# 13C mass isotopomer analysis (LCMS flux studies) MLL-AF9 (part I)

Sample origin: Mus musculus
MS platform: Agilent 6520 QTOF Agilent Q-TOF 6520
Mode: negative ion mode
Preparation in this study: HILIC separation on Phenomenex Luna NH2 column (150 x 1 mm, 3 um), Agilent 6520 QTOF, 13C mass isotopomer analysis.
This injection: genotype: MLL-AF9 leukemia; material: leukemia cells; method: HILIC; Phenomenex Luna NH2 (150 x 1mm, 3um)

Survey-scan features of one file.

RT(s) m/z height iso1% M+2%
976 291.079 2.1e3 - -
976 324.945 2.0e3 - -
976 456.161 1.4e3 - -
976 246.967 1.2e3 - -
977 168.989 2.9e3 - -
977 336.891 2.0e3 - -
977 559.067 2.0e3 - -
978 263.005 5.0e3 - -
978 311.168 1.5e3 - -
978 278.918 1.5e3 - -
979 358.880 1.4e3 - -
980 96.969 5.4e3 - -
980 263.003 5.0e3 - -
980 338.886 3.2e3 - -
980 297.868 2.0e3 - -
980 432.819 1.3e3 - -
980 398.852 1.2e3 - -
981 330.900 5.4e3 - -
981 198.917 5.2e3 - -
981 372.853 3.0e3 - -
981 315.878 2.6e3 - -
981 514.780 2.1e3 25 -
981 313.890 2.0e3 - -
981 450.833 1.8e3 - -
981 197.804 1.5e3 - -
981 278.858 1.4e3 - -
982 156.933 5.7e3 - -
982 356.839 5.4e3 - -
982 436.805 4.3e3 - -
982 175.945 2.9e3 - -
982 512.791 1.6e3 - -
982 452.822 1.6e3 - -
983 392.857 3.8e3 18 -
983 372.856 3.4e3 - -
983 454.814 2.7e3 - -
983 316.878 2.6e3 - -
983 298.868 1.7e3 - -
983 494.781 1.5e3 - -
983 255.912 1.4e3 - -
983 428.849 1.3e3 - -
984 390.865 2.9e3 - -
984 158.925 1.8e3 - -
984 435.811 1.7e3 - -
984 138.923 1.4e3 - -
985 232.913 5.4e3 - -
985 178.883 1.8e3 - -
985 352.856 1.8e3 - -
986 194.905 5.2e3 17 -
986 78.958 2.1e3 - -
986 238.903 1.4e3 - -
988 154.938 4.7e3 - -
989 291.029 1.8e3 - -
990 992.085 5.0e3 - -
990 826.405 3.2e3 - -
990 825.905 3.0e3 138 -
990 805.988 1.6e3 - -
990 996.281 1.3e3 - -
991 826.072 4.4e3 56 -
991 991.088 3.3e3 - -
991 162.839 1.8e3 - -
991 832.068 1.6e3 105 -
991 999.478 1.6e3 - -
991 999.277 1.5e3 - -
991 999.077 1.5e3 - -
991 995.883 1.4e3 - -
992 826.735 1.2e3 - -
994 170.897 1.9e3 - -
995 234.007 1.9e3 - -
995 190.016 1.4e3 - -
995 112.039 1.3e3 - -
996 344.109 1.4e3 - -
997 233.923 1.4e3 - -
998 318.094 2.3e3 - -
998 136.930 2.0e3 - -
999 360.139 4.6e3 25 -
999 132.028 4.0e3 - -
999 243.061 3.9e3 12 -
999 304.077 1.6e3 - -
1000 346.117 2.8e3 - -
1000 115.003 1.5e3 - -
1000 146.044 1.5e3 - -
1000 131.044 1.2e3 - -
1001 113.035 2.9e3 - -
1001 300.040 1.7e3 - -
1001 185.056 1.5e3 - -
1001 458.060 1.2e3 - -
1002 631.252 1.3e3 48 -
1003 460.023 1.2e3 - -
1005 440.027 4.8e3 33 14
1005 365.057 3.7e3 - -
1005 420.009 2.6e3 - -
1005 384.032 2.1e3 23 -
1005 400.005 1.9e3 - -
1005 482.006 1.7e3 - -
1005 497.981 1.4e3 - -
1006 366.063 2.8e3 - -
1006 420.005 2.6e3 - -
1006 435.978 2.5e3 26 67
1006 422.009 1.6e3 - -
1006 155.044 1.5e3 - -
1007 154.944 5.3e3 - -
1007 331.916 1.7e3 - -
1008 307.077 4.6e3 - -
1008 346.059 1.8e3 - -
1009 246.059 1.9e3 - -
1009 286.911 1.8e3 - -
1010 115.075 1.5e3 - -
1010 513.290 1.3e3 - -
1011 262.056 2.6e3 - -
1011 781.325 2.4e3 70 -
1011 327.027 1.9e3 - -
1011 521.113 1.6e3 - -
1011 244.046 1.3e3 - -
1012 442.133 2.5e3 - -
1012 214.913 1.4e3 - -
1013 247.042 5.7e3 - -
1013 249.035 3.3e3 - -
1013 331.100 1.6e3 - -
1013 327.033 1.5e3 - -
1013 195.810 1.5e3 - -
1013 636.245 1.4e3 - -
1014 319.079 2.1e3 26 -
1015 260.918 3.2e3 - -
1015 486.249 1.3e3 - -
1015 141.018 1.2e3 - -
1017 283.263 1.6e3 - -
1017 445.015 1.6e3 - -
1017 407.000 1.3e3 - -
1018 384.995 3.0e3 - -
1018 425.016 2.5e3 27 23
1018 351.051 1.9e3 - -
1018 420.970 1.6e3 - -
1019 372.970 2.9e3 - -
1019 350.048 2.4e3 - -
1019 353.003 1.9e3 - -
1020 410.084 1.9e3 - -
1020 489.274 1.7e3 - -
1020 404.997 1.2e3 - -
1021 112.011 5.2e3 - -
1021 85.028 4.6e3 - -
1021 425.089 2.6e3 26 -
1022 147.028 5.4e3 13 12
1022 113.014 4.5e3 - -
1022 87.008 3.7e3 12 -
1022 175.039 3.7e3 - -
1022 195.030 3.3e3 14 -
1022 373.973 1.2e3 - -
1023 154.995 2.1e3 - -
1023 201.024 1.4e3 - -
1023 404.131 1.4e3 - -
1023 424.092 1.3e3 - -
1024 197.807 1.8e3 - -
1025 82.066 3.6e3 - -
1025 170.045 2.4e3 - -
1026 160.042 1.9e3 - -
1027 307.078 2.8e3 - -
1028 422.089 5.0e3 37 -
1028 324.020 2.5e3 - -
1028 195.808 1.4e3 - -
1030 157.013 5.7e3 - -
1030 519.109 2.8e3 - -
1030 237.005 1.8e3 - -
1030 234.918 1.7e3 - -
1030 131.033 1.7e3 - -
1031 621.035 4.2e3 19 -
1032 201.028 1.5e3 - -
1032 389.118 1.4e3 - -
1033 330.078 1.4e3 - -
1034 527.279 1.3e3 - -
1034 379.905 1.2e3 - -
1035 513.295 2.6e3 - -
1037 402.993 2.1e3 - -
1037 261.055 1.4e3 - -
1038 249.035 3.9e3 - -
1038 271.997 3.0e3 - -
1038 157.122 2.2e3 - -
1038 399.051 1.3e3 - -
1038 289.090 1.3e3 - -
1039 616.979 1.8e3 - -
1039 618.234 1.5e3 - -
1039 235.180 1.4e3 - -
1040 443.130 3.6e3 - -
1040 274.051 2.7e3 - -
1040 501.263 2.1e3 - -
1040 970.474 1.8e3 51 -
1040 517.270 1.7e3 - -
1040 484.729 1.4e3 81 -
1041 620.019 3.9e3 - -
1041 780.025 1.5e3 - -
1041 423.098 1.5e3 - -
1041 317.096 1.5e3 - -
1041 458.220 1.3e3 - -
1042 345.088 3.5e3 - -
1043 652.305 1.4e3 69 -
1043 214.912 1.3e3 - -
1044 117.018 1.9e3 - -
1045 358.154 1.5e3 - -
1046 871.406 2.2e3 45 26
1046 435.195 1.6e3 - -
1047 313.907 1.5e3 - -
